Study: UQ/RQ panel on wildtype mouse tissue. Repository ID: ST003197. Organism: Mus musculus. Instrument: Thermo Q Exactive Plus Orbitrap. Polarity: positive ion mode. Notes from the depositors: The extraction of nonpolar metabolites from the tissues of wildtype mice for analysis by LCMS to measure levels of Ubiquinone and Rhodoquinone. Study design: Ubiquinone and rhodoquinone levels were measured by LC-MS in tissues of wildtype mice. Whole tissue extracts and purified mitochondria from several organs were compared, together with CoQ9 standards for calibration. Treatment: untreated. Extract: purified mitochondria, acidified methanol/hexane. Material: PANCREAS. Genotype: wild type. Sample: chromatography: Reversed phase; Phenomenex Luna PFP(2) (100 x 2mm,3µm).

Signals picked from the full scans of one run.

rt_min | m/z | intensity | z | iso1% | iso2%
5.05 | 686.584 | 1.8e5 | 1 | 51 | -
5.05 | 741.525 | 1.6e5 | - | - | -
5.05 | 740.525 | 1.3e5 | - | - | -
5.05 | 696.633 | 9.6e4 | 1 | 55 | 17
5.05 | 751.547 | 8.9e4 | - | - | -
5.05 | 693.685 | 8.8e4 | - | - | -
5.06 | 674.641 | 3.9e5 | 1 | 47 | -
5.06 | 656.634 | 1.8e5 | 1 | 49 | 10
5.06 | 742.521 | 1.5e5 | 1 | 55 | 36
5.06 | 750.540 | 9.2e4 | - | - | -
5.07 | 828.648 | 1.5e5 | 1 | 59 | 28
5.08 | 685.392 | 1.9e5 | - | - | -
5.10 | 622.614 | 2.7e6 | 1 | 45 | 11
5.10 | 604.604 | 2.1e6 | 1 | 45 | 10
5.10 | 644.596 | 3.6e5 | 1 | 46 | 16
5.10 | 796.653 | 9.9e4 | - | - | -
5.13 | 698.561 | 1.3e5 | - | - | -
5.19 | 744.590 | 1.2e5 | 1 | 60 | -
5.22 | 662.646 | 2.7e5 | - | - | -
5.22 | 663.631 | 1.2e5 | - | - | -
5.23 | 824.654 | 1.7e5 | 1 | 67 | -
5.26 | 644.629 | 1.7e5 | - | - | -
5.27 | 618.620 | 8.9e5 | 1 | 46 | 12
5.27 | 658.611 | 2.0e5 | 1 | 53 | 15
5.28 | 636.630 | 1.3e6 | 1 | 47 | -
5.34 | 638.655 | 3.3e5 | 1 | 44 | -
5.36 | 615.579 | 1.2e6 | 1 | 43 | 10
5.38 | 684.204 | 1.9e6 | 1 | 66 | 52
5.38 | 658.650 | 2.7e5 | 1 | 48 | 12
5.39 | 676.661 | 4.0e5 | 1 | 49 | 17
5.39 | 793.613 | 3.3e5 | - | - | -
5.40 | 794.618 | 3.7e5 | 1 | 43 | -
5.40 | 620.438 | 1.2e5 | 1 | 37 | -
5.40 | 610.610 | 9.0e4 | - | - | -
5.41 | 726.593 | 1.1e5 | 1 | 52 | 20
5.43 | 647.422 | 1.6e5 | 1 | 46 | 25
5.43 | 744.540 | 1.0e5 | 1 | 63 | -
5.44 | 632.635 | 4.8e6 | 1 | 48 | 12
5.44 | 672.627 | 9.6e5 | 1 | 47 | 12
5.44 | 628.375 | 2.0e5 | 1 | 45 | 9
5.45 | 650.645 | 7.0e6 | 1 | 47 | 12
5.45 | 743.537 | 1.1e5 | - | - | -
5.46 | 614.624 | 2.7e5 | - | - | -
5.49 | 699.596 | 4.5e5 | 1 | 49 | 16
5.49 | 721.581 | 1.8e5 | 1 | 35 | 13
5.55 | 944.769 | 1.0e5 | 1 | 65 | 35
5.62 | 833.585 | 2.9e5 | 1 | 66 | 32
5.63 | 812.656 | 7.9e5 | 1 | 62 | 21
5.63 | 795.630 | 7.1e5 | 1 | 58 | 18
5.63 | 817.610 | 6.9e5 | 1 | 60 | 19
5.69 | 664.659 | 2.4e5 | 1 | 50 | 17
5.69 | 646.652 | 1.4e5 | 1 | 53 | -
5.69 | 894.751 | 1.3e5 | 1 | 69 | -
5.70 | 808.602 | 1.3e5 | 1 | 73 | -
5.70 | 981.280 | 1.0e5 | 1 | 88 | 57
5.70 | 980.279 | 9.9e4 | - | - | -
5.79 | 692.695 | 8.7e4 | 1 | 51 | 22
5.91 | 946.787 | 2.1e5 | 1 | 72 | 33
5.91 | 920.771 | 1.5e5 | 1 | 75 | 41
5.91 | 678.677 | 1.4e5 | 1 | 47 | 14
5.98 | 861.678 | 1.2e5 | - | - | -
5.98 | 862.679 | 1.1e5 | 1 | 43 | -
6.01 | 896.771 | 5.7e5 | 1 | 64 | 25
6.01 | 870.755 | 2.5e5 | 1 | 62 | -
6.01 | 901.726 | 1.9e5 | 1 | 59 | 22
6.01 | 875.707 | 9.0e4 | 1 | 58 | -
6.02 | 917.696 | 1.1e5 | 1 | 67 | 39
6.02 | 844.743 | 9.6e4 | 1 | 61 | -
6.07 | 758.223 | 1.1e6 | 1 | 72 | 62
6.13 | 808.667 | 1.5e5 | 1 | 63 | -
6.27 | 901.643 | 1.1e5 | 1 | 62 | 27
6.28 | 880.721 | 3.6e5 | 1 | 61 | 23
6.28 | 863.696 | 2.1e5 | 1 | 67 | 22
6.28 | 885.671 | 1.6e5 | 1 | 70 | 24
6.40 | 610.534 | 2.3e5 | 1 | 42 | -
6.42 | 636.557 | 2.1e5 | 1 | 47 | -
6.45 | 919.714 | 2.6e5 | 1 | 69 | 36
6.45 | 714.590 | 1.3e5 | - | - | -
6.47 | 898.786 | 5.8e5 | 1 | 63 | 26
6.47 | 903.741 | 3.3e5 | 1 | 61 | 19
6.48 | 877.726 | 2.3e5 | 1 | 60 | -
6.50 | 846.757 | 1.3e5 | 1 | 58 | 28
6.51 | 872.772 | 4.2e5 | 1 | 62 | 25
6.51 | 893.697 | 2.1e5 | 1 | 56 | 33
6.53 | 690.608 | 1.1e5 | 1 | 56 | -
6.54 | 638.572 | 7.2e5 | 1 | 45 | -
6.54 | 664.590 | 3.8e5 | 1 | 51 | -
6.58 | 652.587 | 2.2e5 | 1 | 45 | -
6.59 | 678.603 | 1.1e5 | 1 | 45 | -
6.63 | 666.604 | 2.1e6 | 1 | 44 | -
6.63 | 640.588 | 1.5e6 | 1 | 42 | -
6.63 | 692.619 | 1.3e6 | 1 | 47 | -
6.63 | 626.573 | 2.0e5 | - | - | -
6.64 | 612.558 | 4.3e5 | 1 | 38 | -
6.66 | 642.597 | 1.5e5 | 1 | 19 | -
6.66 | 611.581 | 9.4e4 | - | - | -
6.67 | 668.619 | 1.6e6 | 1 | 43 | -
6.67 | 694.634 | 1.3e6 | - | - | -
6.67 | 654.604 | 3.0e5 | 1 | 43 | -
6.67 | 680.619 | 2.6e5 | 1 | 49 | -
